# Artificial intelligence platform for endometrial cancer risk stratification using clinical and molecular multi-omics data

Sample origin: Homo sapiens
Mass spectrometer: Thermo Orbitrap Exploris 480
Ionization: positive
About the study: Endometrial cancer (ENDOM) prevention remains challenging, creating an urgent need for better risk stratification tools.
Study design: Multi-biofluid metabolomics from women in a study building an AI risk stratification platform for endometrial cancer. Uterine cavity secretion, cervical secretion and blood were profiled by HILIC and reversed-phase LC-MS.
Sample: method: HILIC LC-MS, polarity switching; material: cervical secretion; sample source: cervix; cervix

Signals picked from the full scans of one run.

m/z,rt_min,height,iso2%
284.295,2.85,4.0e5,-
730.471,2.85,2.5e5,-
651.456,2.86,1.3e6,-
576.507,2.86,5.8e5,-
652.125,2.86,5.5e5,-
187.225,2.86,3.4e5,-
226.159,2.87,2.0e6,-
439.192,2.87,1.4e6,-
725.168,2.87,4.0e5,-
723.543,2.87,3.6e5,-
198.149,2.87,3.4e5,-
302.305,2.87,2.8e5,-
232.255,2.87,2.7e5,-
725.560,2.88,1.9e6,-
741.529,2.88,1.0e6,-
434.396,2.88,6.4e5,-
825.560,2.88,6.1e5,-
372.311,2.88,5.0e5,-
728.520,2.88,4.9e5,-
592.405,2.88,3.9e5,-
989.676,2.88,3.6e5,-
237.196,2.88,3.6e5,-
467.168,2.88,3.2e5,-
163.050,2.88,2.5e5,-
138.043,2.90,2.7e6,-
570.422,2.90,1.5e6,-
99.092,2.90,6.7e5,-
566.870,2.90,5.6e5,-
602.899,2.90,4.8e5,-
110.035,2.90,3.8e5,-
268.264,2.90,3.8e5,-
91.054,2.90,3.4e5,-
542.218,2.90,3.2e5,-
788.545,2.90,3.0e5,-
453.343,2.91,2.7e6,-
175.002,2.91,1.8e6,-
642.416,2.91,1.6e6,-
665.797,2.91,1.1e6,-
196.984,2.91,9.5e5,-
475.325,2.91,4.8e5,-
